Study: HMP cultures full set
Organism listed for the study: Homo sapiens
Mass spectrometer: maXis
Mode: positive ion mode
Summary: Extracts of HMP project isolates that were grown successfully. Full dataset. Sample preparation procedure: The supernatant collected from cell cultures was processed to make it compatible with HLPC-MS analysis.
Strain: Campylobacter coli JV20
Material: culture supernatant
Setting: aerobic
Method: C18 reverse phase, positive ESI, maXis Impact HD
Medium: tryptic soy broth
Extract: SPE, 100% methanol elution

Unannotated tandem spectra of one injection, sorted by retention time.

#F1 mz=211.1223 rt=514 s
MZ | 86.082 | 93.056 | 98.042 | 125.053 | 138.108 | 150.943 | 154.054 | 211.123
Abundance | 5 | 3 | 8 | 5 | 12 | 5 | 4 | 100

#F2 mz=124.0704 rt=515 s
MZ | 83.045 | 104.042 | 107.034 | 124.070
Abundance | 5 | 6 | 5 | 100

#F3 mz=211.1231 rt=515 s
MZ | 83.062 | 86.082 | 97.054 | 98.056 | 123.064 | 135.102 | 155.137 | 169.160 | 183.129 | 211.123
Abundance | 7 | 38 | 10 | 8 | 6 | 13 | 11 | 7 | 18 | 100

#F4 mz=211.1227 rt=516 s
MZ | 98.076 | 114.061 | 114.076 | 123.100 | 132.067 | 171.097 | 187.101 | 194.092 | 195.054 | 211.122
Abundance | 6 | 8 | 7 | 15 | 7 | 8 | 5 | 6 | 6 | 100

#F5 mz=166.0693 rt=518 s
MZ | 80.935 | 107.029 | 120.042 | 120.066 | 124.068 | 131.035 | 149.046
Abundance | 5 | 12 | 7 | 100 | 29 | 7 | 8

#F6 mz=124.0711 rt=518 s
MZ | 106.054 | 107.043 | 124.071
Abundance | 13 | 7 | 100

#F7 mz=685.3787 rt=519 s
MZ | 85.088 | 134.967 | 157.076 | 190.882 | 219.093 | 247.086 | 354.931 | 625.959 | 683.800 | 685.377
Abundance | 4 | 4 | 4 | 9 | 5 | 4 | 4 | 5 | 4 | 100

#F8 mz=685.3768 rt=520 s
MZ | 80.931 | 89.045 | 226.030 | 270.082 | 285.783 | 302.784 | 496.264 | 573.431 | 669.361 | 685.376
Abundance | 3 | 4 | 3 | 3 | 3 | 3 | 3 | 6 | 3 | 100

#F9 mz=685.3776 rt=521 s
MZ | 123.100 | 190.880 | 276.943 | 315.281 | 573.439 | 574.438 | 591.820 | 641.495 | 674.356 | 685.381
Abundance | 5 | 8 | 5 | 6 | 6 | 8 | 5 | 6 | 6 | 100

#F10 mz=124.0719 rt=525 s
MZ | 106.058 | 124.072
Abundance | 13 | 100

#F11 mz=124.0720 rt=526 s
MZ | 80.035 | 104.034 | 124.072
Abundance | 3 | 6 | 100

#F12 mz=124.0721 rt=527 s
MZ | 83.056 | 84.031 | 106.058 | 124.072
Abundance | 3 | 6 | 11 | 100
